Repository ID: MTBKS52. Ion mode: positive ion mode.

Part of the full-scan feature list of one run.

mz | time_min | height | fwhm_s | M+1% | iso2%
308.095 | 1.31 | 4.7e1 | 3 | - | -
133.058 | 1.31 | 1.2e1 | 3 | - | -
494.027 | 1.31 | 7.4e0 | 3 | - | -
110.017 | 1.31 | 6.1e0 | 4 | - | -
189.043 | 1.32 | 2.0e1 | 7 | - | -
141.960 | 1.33 | 4.4e1 | 3 | - | -
124.039 | 1.33 | 2.1e1 | 5 | - | -
120.070 | 1.33 | 6.3e0 | 4 | - | -
105.112 | 1.33 | 6.1e0 | 5 | - | -
307.082 | 1.34 | 3.5e1 | 4 | - | -
124.045 | 1.34 | 1.7e1 | 3 | - | -
602.067 | 1.34 | 9.1e0 | 7 | - | -
324.055 | 1.34 | 5.3e0 | 3 | - | -
114.972 | 1.34 | 6.9e0 | 9 | - | -
303.981 | 1.37 | 1.2e1 | 5 | - | -
113.967 | 1.38 | 2.5e1 | 13 | - | -
373.952 | 1.38 | 6.5e0 | 6 | - | -
134.045 | 1.39 | 1.6e1 | 7 | - | -
147.028 | 1.40 | 1.4e1 | 4 | - | -
145.021 | 1.40 | 7.9e0 | 5 | - | -
157.015 | 1.41 | 2.7e1 | 4 | - | -
115.041 | 1.41 | 1.4e1 | 11 | - | -
106.053 | 1.41 | 5.3e0 | 9 | - | -
104.055 | 1.42 | 4.2e1 | 5 | - | -
307.084 | 1.42 | 3.9e1 | 4 | - | -
102.095 | 1.43 | 2.1e1 | 5 | - | -
191.021 | 1.43 | 1.6e1 | 5 | - | -
408.006 | 1.43 | 1.5e1 | 4 | - | -
419.969 | 1.44 | 4.1e1 | 4 | - | -
365.100 | 1.44 | 2.8e1 | 5 | - | -
185.949 | 1.44 | 1.0e1 | 4 | - | -
229.983 | 1.45 | 7.2e0 | 4 | - | -
128.954 | 1.46 | 1.4e1 | 6 | - | -
301.995 | 1.46 | 1.0e1 | 3 | - | -
289.997 | 1.46 | 8.5e0 | 4 | - | -
173.964 | 1.46 | 5.1e0 | 3 | - | -
113.023 | 1.47 | 4.2e1 | 2 | - | -
148.066 | 1.47 | 3.1e1 | 4 | - | -
427.012 | 1.47 | 1.2e1 | 4 | - | -
157.020 | 1.48 | 3.4e1 | 6 | - | -
308.090 | 1.48 | 1.9e1 | 4 | - | -
405.989 | 1.49 | 3.0e1 | 3 | - | -
348.075 | 1.49 | 2.7e1 | 3 | - | -
102.091 | 1.49 | 1.9e1 | 7 | - | -
155.006 | 1.49 | 1.6e1 | 6 | - | -
222.064 | 1.50 | 3.6e1 | 5 | - | -
125.028 | 1.50 | 3.2e1 | 7 | - | -
244.992 | 1.50 | 2.5e1 | 5 | - | -
127.046 | 1.50 | 1.6e1 | 6 | - | -
426.021 | 1.50 | 1.4e1 | 4 | - | -
141.017 | 1.51 | 2.9e1 | 4 | - | -
102.055 | 1.51 | 9.1e0 | 5 | - | -
140.013 | 1.51 | 8.1e0 | 4 | - | -
143.038 | 1.51 | 4.2e1 | 4 | - | -
125.023 | 1.51 | 2.8e1 | 6 | - | -
383.080 | 1.51 | 1.7e1 | 4 | - | -
683.910 | 1.52 | 1.0e1 | 7 | - | -
588.068 | 1.54 | 2.1e1 | 6 | - | -
589.852 | 1.54 | 6.1e0 | 3 | - | -
175.024 | 1.55 | 3.4e1 | 7 | - | -
229.153 | 1.55 | 2.1e1 | 4 | - | -
147.078 | 1.55 | 1.3e1 | 4 | - | -
492.907 | 1.55 | 1.1e1 | 5 | - | -
145.058 | 1.55 | 6.1e0 | 5 | - | -
189.123 | 1.56 | 1.1e1 | 6 | - | -
201.959 | 1.56 | 2.6e1 | 7 | - | -
130.969 | 1.56 | 1.1e1 | 4 | - | -
291.956 | 1.57 | 2.2e1 | 3 | - | -
544.054 | 1.57 | 1.2e1 | 6 | - | -
128.961 | 1.59 | 1.0e1 | 4 | - | -
281.069 | 1.59 | 8.1e0 | 4 | - | -
613.154 | 1.60 | 1.6e1 | 2 | - | -
307.583 | 1.60 | 1.0e1 | 4 | - | -
202.968 | 1.60 | 1.0e1 | 4 | - | -
229.161 | 1.62 | 3.5e1 | 6 | - | -
158.967 | 1.62 | 2.1e1 | 3 | - | -
335.951 | 1.62 | 2.0e1 | 4 | - | -
139.960 | 1.63 | 1.2e1 | 4 | - | -
338.098 | 1.63 | 9.1e0 | 4 | - | -
117.942 | 1.63 | 6.5e0 | 4 | - | -
155.008 | 1.64 | 2.5e1 | 5 | - | -
361.956 | 1.64 | 1.0e1 | 4 | - | -
117.932 | 1.64 | 7.1e0 | 6 | - | -
115.966 | 1.64 | 5.1e0 | 8 | - | -
322.088 | 1.65 | 1.0e1 | 7 | - | -
130.968 | 1.66 | 1.6e1 | 4 | - | -
348.076 | 1.67 | 3.3e1 | 7 | - | -
305.147 | 1.67 | 5.4e0 | 5 | - | -
102.092 | 1.67 | 1.7e1 | 7 | - | -
113.970 | 1.69 | 2.9e1 | 3 | - | -
228.968 | 1.69 | 2.3e1 | 6 | - | -
211.971 | 1.69 | 2.0e1 | 4 | - | -
338.086 | 1.70 | 2.3e1 | 3 | - | -
113.025 | 1.70 | 6.1e0 | 4 | - | -
139.004 | 1.71 | 2.0e1 | 4 | - | -
128.955 | 1.72 | 1.7e1 | 14 | - | -
117.938 | 1.72 | 9.1e0 | 4 | - | -
127.041 | 1.73 | 1.9e1 | 8 | - | -
143.959 | 1.73 | 1.2e1 | 2 | - | -
145.925 | 1.73 | 5.4e0 | 3 | - | -
193.929 | 1.73 | 8.1e0 | 4 | - | -
139.008 | 1.74 | 1.4e1 | 4 | - | -
101.028 | 1.74 | 1.0e1 | 4 | - | -
170.083 | 1.75 | 2.5e1 | 5 | - | -
183.088 | 1.75 | 6.1e0 | 6 | - | -
187.112 | 1.76 | 1.2e1 | 7 | - | -
158.965 | 1.78 | 2.9e1 | 9 | - | -
160.110 | 1.78 | 1.3e1 | 3 | - | -
143.036 | 1.78 | 1.3e1 | 6 | - | -
116.077 | 1.78 | 5.1e0 | 4 | - | -
121.065 | 1.78 | 3.6e1 | 5 | - | -
147.043 | 1.79 | 2.1e1 | 3 | - | -
427.092 | 1.79 | 1.8e1 | 4 | - | -
568.128 | 1.79 | 1.3e1 | 5 | - | -
338.103 | 1.79 | 9.1e0 | 5 | - | -
556.147 | 1.80 | 4.5e1 | 4 | 36 | -
278.571 | 1.80 | 4.3e1 | 5 | - | -
385.085 | 1.80 | 4.3e1 | 3 | - | -
155.005 | 1.80 | 1.9e1 | 10 | - | -
515.122 | 1.80 | 1.8e1 | 6 | - | -
381.089 | 1.80 | 1.7e1 | 4 | - | -
348.549 | 1.80 | 1.1e1 | 3 | - | -
145.971 | 1.80 | 7.9e0 | 10 | - | -
305.957 | 1.80 | 7.1e0 | 3 | - | -
152.053 | 1.81 | 8.1e0 | 3 | - | -
229.161 | 1.83 | 4.7e1 | 5 | - | -
205.038 | 1.83 | 4.4e1 | 10 | - | -
310.146 | 1.83 | 8.1e0 | 5 | - | -
323.088 | 1.84 | 2.4e1 | 2 | - | -
241.160 | 1.85 | 4.1e1 | 3 | - | -
145.018 | 1.85 | 1.7e1 | 4 | - | -
113.964 | 1.86 | 3.9e1 | 3 | - | -
261.018 | 1.87 | 1.3e1 | 3 | - | -
667.085 | 1.88 | 4.1e1 | 2 | - | -
334.044 | 1.88 | 1.9e1 | 5 | - | -
278.578 | 1.88 | 6.1e0 | 4 | - | -
298.570 | 1.89 | 3.9e1 | 3 | - | -
189.962 | 1.89 | 3.1e1 | 5 | - | -
213.988 | 1.89 | 2.8e1 | 6 | - | -
107.076 | 1.89 | 7.1e0 | 3 | - | -
221.101 | 1.89 | 2.4e1 | 4 | - | -
535.172 | 1.89 | 9.8e0 | 3 | - | -
145.058 | 1.89 | 8.1e0 | 6 | - | -
241.157 | 1.90 | 4.0e1 | 13 | - | -
232.010 | 1.90 | 2.3e1 | 4 | - | -
142.054 | 1.91 | 3.7e1 | 5 | - | -
210.039 | 1.91 | 7.1e0 | 2 | - | -
145.012 | 1.92 | 1.4e1 | 4 | - | -
143.961 | 1.93 | 2.1e1 | 3 | - | -
186.986 | 1.93 | 7.1e0 | 4 | - | -
169.016 | 1.94 | 3.3e1 | 7 | - | -
154.999 | 1.94 | 1.3e1 | 5 | - | -
184.979 | 1.94 | 8.3e0 | 5 | - | -
112.962 | 1.94 | 8.1e0 | 4 | - | -
148.064 | 1.94 | 7.1e0 | 7 | - | -
636.076 | 1.95 | 6.1e0 | 5 | - | -
260.163 | 1.97 | 3.1e1 | 6 | - | -
121.068 | 1.98 | 1.6e1 | 3 | - | -
100.510 | 1.98 | 6.1e0 | 8 | - | -
219.135 | 2.00 | 3.4e1 | 3 | - | -
175.116 | 2.00 | 6.7e0 | 4 | - | -
649.215 | 2.00 | 2.2e1 | 3 | - | -
111.023 | 2.00 | 1.2e1 | 14 | - | -
145.934 | 2.00 | 9.1e0 | 5 | - | -
260.198 | 2.02 | 1.5e1 | 2 | - | -
323.090 | 2.02 | 6.1e0 | 4 | - | -
116.074 | 2.03 | 2.7e1 | 4 | - | -
780.314 | 2.03 | 1.9e1 | 5 | - | -
141.056 | 2.04 | 6.7e0 | 4 | - | -
284.100 | 2.05 | 4.7e1 | 4 | - | -
474.213 | 2.05 | 1.5e1 | 5 | - | -
117.935 | 2.10 | 7.1e0 | 5 | - | -
278.112 | 2.10 | 7.1e0 | 4 | - | -
145.929 | 2.11 | 1.1e1 | 7 | - | -
158.966 | 2.13 | 3.8e1 | 13 | - | -
306.051 | 2.14 | 1.4e1 | 3 | - | -
143.963 | 2.14 | 1.2e1 | 4 | - | -
142.961 | 2.14 | 8.1e0 | 6 | - | -
158.007 | 2.16 | 8.9e0 | 4 | - | -
333.188 | 2.16 | 7.9e0 | 3 | - | -
112.017 | 2.16 | 6.1e0 | 7 | - | -
130.058 | 2.17 | 8.1e0 | 4 | - | -
337.084 | 2.17 | 6.1e0 | 6 | - | -
185.945 | 2.18 | 8.1e0 | 7 | - | -
568.128 | 2.20 | 2.9e1 | 5 | - | -
155.002 | 2.21 | 3.0e1 | 6 | - | -
171.153 | 2.21 | 1.0e1 | 3 | - | -
158.963 | 2.22 | 4.7e1 | 10 | - | -
150.055 | 2.23 | 1.8e1 | 3 | - | -
132.099 | 2.23 | 7.8e0 | 4 | - | -
145.933 | 2.24 | 1.2e1 | 4 | - | -
203.027 | 2.24 | 7.1e0 | 5 | - | -
574.143 | 2.24 | 6.1e0 | 3 | - | -
111.982 | 2.25 | 7.1e0 | 4 | - | -
114.972 | 2.26 | 9.9e0 | 4 | - | -
193.925 | 2.26 | 8.1e0 | 4 | - | -
115.965 | 2.27 | 8.7e0 | 4 | - | -
185.003 | 2.28 | 8.1e0 | 3 | - | -
130.056 | 2.29 | 6.1e0 | 4 | - | -
155.007 | 2.30 | 3.1e1 | 4 | - | -
128.955 | 2.31 | 3.2e1 | 13 | - | -
141.059 | 2.31 | 1.7e1 | 5 | - | -
208.951 | 2.31 | 7.7e0 | 4 | - | -
100.508 | 2.31 | 7.1e0 | 4 | - | -
189.126 | 2.33 | 4.1e1 | 3 | - | -
201.014 | 2.33 | 1.4e1 | 7 | - | -
110.020 | 2.33 | 7.1e0 | 7 | - | -
112.961 | 2.33 | 1.2e1 | 9 | - | -
102.094 | 2.34 | 2.3e1 | 19 | - | -
388.226 | 2.34 | 1.5e1 | 5 | - | -
284.159 | 2.35 | 1.0e1 | 4 | - | -
554.459 | 2.36 | 5.6e0 | 3 | - | -
107.068 | 2.37 | 6.1e0 | 5 | - | -
112.017 | 2.38 | 8.2e0 | 3 | - | -
128.955 | 2.39 | 3.5e1 | 15 | - | -
218.163 | 2.39 | 6.1e0 | 2 | - | -
142.964 | 2.40 | 1.3e1 | 4 | - | -
121.084 | 2.42 | 8.5e0 | 3 | - | -
321.099 | 2.43 | 3.0e1 | 3 | - | -
215.143 | 2.44 | 1.4e1 | 4 | - | -
100.508 | 2.44 | 7.1e0 | 3 | - | -
104.109 | 2.44 | 7.1e0 | 4 | - | -
375.191 | 2.45 | 9.6e0 | 4 | - | -
130.970 | 2.46 | 3.4e1 | 28 | - | -
143.962 | 2.47 | 1.4e1 | 8 | - | -
130.051 | 2.47 | 9.0e0 | 3 | - | -
111.980 | 2.49 | 9.1e0 | 3 | - | -
318.160 | 2.49 | 6.8e0 | 4 | - | -
107.073 | 2.49 | 7.1e0 | 6 | - | -
320.185 | 2.51 | 1.0e1 | 3 | - | -
112.014 | 2.51 | 6.1e0 | 3 | - | -
171.029 | 2.52 | 2.4e1 | 4 | - | -
112.999 | 2.52 | 9.1e0 | 3 | - | -
318.171 | 2.54 | 1.6e1 | 2 | - | -
149.059 | 2.55 | 2.7e1 | 3 | - | -
534.204 | 2.55 | 1.0e1 | 4 | - | -
103.058 | 2.55 | 3.1e1 | 2 | - | -
452.174 | 2.55 | 2.2e1 | 3 | - | -
182.985 | 2.58 | 1.4e1 | 5 | - | -
158.000 | 2.58 | 6.1e0 | 3 | - | -
137.063 | 2.60 | 3.7e1 | 4 | - | -
100.513 | 2.60 | 7.1e0 | 3 | - | -
434.164 | 2.60 | 3.7e1 | 6 | - | -
193.928 | 2.61 | 5.2e0 | 5 | - | -
295.123 | 2.62 | 1.0e1 | 5 | - | -
172.001 | 2.62 | 7.1e0 | 5 | - | -
155.991 | 2.63 | 5.1e0 | 4 | - | -
227.102 | 2.65 | 9.1e0 | 5 | - | -
158.005 | 2.65 | 8.1e0 | 6 | - | -
117.102 | 2.65 | 7.1e0 | 4 | - | -
125.064 | 2.65 | 6.1e0 | 3 | - | -
185.134 | 2.66 | 1.3e1 | 4 | - | -
132.103 | 2.66 | 1.3e1 | 3 | - | -
115.961 | 2.67 | 8.6e0 | 3 | - | -
182.087 | 2.67 | 7.1e0 | 5 | - | -
130.971 | 2.69 | 3.5e1 | 11 | - | -
128.952 | 2.69 | 3.1e1 | 6 | - | -
139.971 | 2.69 | 1.0e1 | 5 | - | -
130.967 | 2.71 | 2.9e1 | 7 | - | -
184.095 | 2.71 | 1.2e1 | 4 | - | -
102.095 | 2.71 | 2.1e1 | 17 | - | -
185.991 | 2.71 | 1.4e1 | 5 | - | -
309.091 | 2.71 | 1.2e1 | 2 | - | -
141.001 | 2.71 | 5.1e0 | 6 | - | -
173.128 | 2.73 | 2.0e1 | 4 | - | -
142.964 | 2.73 | 1.0e1 | 4 | - | -
100.513 | 2.73 | 6.1e0 | 4 | - | -
128.955 | 2.74 | 2.9e1 | 7 | - | -
159.975 | 2.74 | 6.1e0 | 3 | - | -
145.935 | 2.75 | 1.2e1 | 4 | - | -
126.961 | 2.75 | 6.3e0 | 2 | - | -
169.981 | 2.76 | 1.1e1 | 4 | - | -
114.971 | 2.76 | 1.1e1 | 4 | - | -
156.010 | 2.76 | 6.1e0 | 3 | - | -
246.144 | 2.77 | 2.5e1 | 4 | - | -
516.223 | 2.77 | 1.5e1 | 6 | - | -
330.999 | 2.78 | 4.0e1 | 4 | - | -
243.137 | 2.78 | 1.9e1 | 3 | - | -
260.168 | 2.79 | 3.4e1 | 4 | - | -
145.970 | 2.80 | 6.1e0 | 3 | - | -
111.022 | 2.81 | 2.4e1 | 12 | - | -
100.507 | 2.82 | 1.1e1 | 6 | - | -
138.056 | 2.83 | 8.9e0 | 3 | - | -
245.002 | 2.83 | 7.1e0 | 4 | - | -
157.135 | 2.84 | 6.1e0 | 6 | - | -
159.032 | 2.85 | 2.7e1 | 3 | - | -
132.103 | 2.86 | 1.8e1 | 4 | - | -
184.985 | 2.86 | 9.3e0 | 3 | - | -
115.964 | 2.86 | 9.1e0 | 4 | - | -
145.927 | 2.87 | 7.4e0 | 4 | - | -
143.124 | 2.88 | 8.5e0 | 2 | - | -
155.004 | 2.90 | 3.5e1 | 18 | - | -
102.093 | 2.90 | 2.2e1 | 10 | - | -
128.955 | 2.91 | 2.8e1 | 5 | - | -
158.002 | 2.91 | 1.0e1 | 3 | - | -
142.969 | 2.91 | 9.1e0 | 6 | - | -
107.077 | 2.92 | 8.1e0 | 5 | - | -
398.025 | 2.92 | 7.1e0 | 4 | - | -
135.104 | 2.93 | 2.8e1 | 3 | - | -
110.019 | 2.93 | 1.0e1 | 6 | - | -
114.976 | 2.94 | 1.3e1 | 5 | - | -
130.970 | 2.96 | 3.4e1 | 9 | - | -
128.958 | 2.98 | 3.0e1 | 5 | - | -
229.161 | 2.98 | 1.5e1 | 4 | - | -
235.067 | 2.98 | 1.4e1 | 3 | - | -
115.964 | 2.98 | 8.5e0 | 3 | - | -
140.991 | 2.99 | 5.1e0 | 3 | - | -
139.974 | 3.01 | 1.3e1 | 5 | - | -
156.977 | 3.03 | 8.1e0 | 10 | - | -
100.512 | 3.04 | 1.0e1 | 5 | - | -
302.214 | 3.05 | 2.2e1 | 3 | - | -
102.096 | 3.06 | 2.3e1 | 12 | - | -
117.964 | 3.06 | 6.1e0 | 3 | - | -
450.145 | 3.09 | 1.5e1 | 3 | - | -
143.966 | 3.10 | 9.6e0 | 2 | - | -
128.043 | 3.10 | 5.1e0 | 3 | - | -
757.173 | 3.11 | 3.2e1 | 4 | - | -
185.985 | 3.11 | 1.5e1 | 4 | - | -
102.019 | 3.11 | 5.5e0 | 4 | - | -
130.968 | 3.12 | 3.1e1 | 6 | - | -
112.972 | 3.12 | 9.1e0 | 7 | - | -
137.985 | 3.14 | 5.1e0 | 4 | - | -
142.966 | 3.15 | 1.3e1 | 6 | - | -
112.020 | 3.15 | 7.4e0 | 4 | - | -
186.964 | 3.16 | 2.2e1 | 4 | - | -
115.967 | 3.16 | 1.4e1 | 5 | - | -
416.255 | 3.16 | 6.1e0 | 2 | - | -
146.062 | 3.20 | 3.5e1 | 2 | - | -
159.096 | 3.20 | 1.3e1 | 3 | - | -
158.009 | 3.20 | 1.0e1 | 5 | - | -
593.199 | 3.21 | 4.6e1 | 2 | - | -
130.971 | 3.21 | 2.9e1 | 6 | - | -
140.053 | 3.21 | 1.4e1 | 3 | - | -
116.074 | 3.21 | 6.1e0 | 3 | - | -
112.017 | 3.22 | 1.0e1 | 8 | - | -
420.142 | 3.23 | 2.0e1 | 3 | - | -
110.019 | 3.23 | 1.4e1 | 5 | - | -
267.136 | 3.25 | 2.2e1 | 4 | - | -
155.010 | 3.27 | 2.2e1 | 4 | - | -
184.992 | 3.27 | 7.4e0 | 5 | - | -
156.991 | 3.27 | 6.1e0 | 4 | - | -
130.970 | 3.28 | 3.2e1 | 8 | - | -
338.091 | 3.30 | 3.9e1 | 3 | - | -
420.141 | 3.30 | 3.2e1 | 3 | - | -
513.065 | 3.31 | 2.1e1 | 4 | - | -
182.990 | 3.31 | 1.6e1 | 4 | - | -
100.513 | 3.31 | 8.1e0 | 4 | - | -
139.990 | 3.31 | 7.1e0 | 4 | - | -
195.071 | 3.31 | 1.8e1 | 4 | - | -
102.093 | 3.32 | 2.4e1 | 12 | - | -
261.156 | 3.33 | 3.0e1 | 4 | - | -
305.161 | 3.33 | 2.9e1 | 4 | 21 | -
171.142 | 3.33 | 5.1e0 | 2 | - | -
185.984 | 3.34 | 1.4e1 | 6 | - | -
169.060 | 3.34 | 1.2e1 | 4 | - | -
158.001 | 3.34 | 1.0e1 | 5 | - | -
209.153 | 3.35 | 2.3e1 | 3 | - | -
201.011 | 3.35 | 1.9e1 | 7 | - | -
128.954 | 3.36 | 3.6e1 | 5 | 11 | -
111.022 | 3.36 | 2.5e1 | 19 | - | -
582.142 | 3.37 | 1.4e1 | 3 | - | -
114.093 | 3.38 | 2.3e1 | 3 | - | -
112.017 | 3.39 | 1.3e1 | 3 | - | -
661.102 | 3.39 | 1.1e1 | 4 | - | -
139.958 | 3.40 | 1.0e1 | 5 | - | -
115.075 | 3.41 | 5.1e0 | 4 | - | -
147.047 | 3.42 | 3.0e1 | 3 | - | -
130.968 | 3.42 | 2.9e1 | 11 | - | -
552.276 | 3.42 | 1.0e1 | 4 | - | -
193.084 | 3.42 | 7.1e0 | 5 | - | -
130.011 | 3.42 | 6.1e0 | 4 | - | -
128.956 | 3.43 | 3.5e1 | 10 | - | -
322.174 | 3.43 | 6.1e0 | 3 | - | -
787.241 | 3.46 | 4.7e1 | 3 | - | -
788.224 | 3.46 | 1.6e1 | 4 | - | -
110.023 | 3.48 | 1.1e1 | 7 | - | -
159.969 | 3.48 | 1.0e1 | 5 | - | -
158.003 | 3.48 | 7.1e0 | 4 | - | -
155.004 | 3.51 | 3.8e1 | 9 | - | -
100.509 | 3.53 | 1.4e1 | 3 | - | -
142.966 | 3.53 | 1.2e1 | 7 | - | -
100.513 | 3.53 | 1.1e1 | 3 | - | -
457.115 | 3.54 | 2.4e1 | 3 | - | -
743.211 | 3.55 | 3.2e1 | 2 | - | -
117.095 | 3.55 | 2.7e1 | 4 | - | -
102.094 | 3.57 | 2.8e1 | 7 | - | -
139.964 | 3.57 | 9.1e0 | 7 | - | -
112.020 | 3.58 | 9.2e0 | 5 | - | -
114.969 | 3.59 | 8.1e0 | 3 | - | -
680.079 | 3.60 | 2.5e1 | 4 | - | -
603.131 | 3.61 | 3.1e1 | 3 | - | -
338.550 | 3.61 | 1.9e1 | 3 | - | -
145.933 | 3.61 | 1.0e1 | 5 | - | -
159.970 | 3.61 | 7.1e0 | 5 | - | -
128.957 | 3.63 | 4.3e1 | 10 | - | -
149.955 | 3.63 | 7.1e0 | 5 | - | -
369.120 | 3.64 | 3.2e1 | 3 | - | -
727.185 | 3.65 | 3.3e1 | 4 | - | -
100.508 | 3.66 | 8.1e0 | 5 | - | -
130.973 | 3.67 | 2.8e1 | 9 | - | -
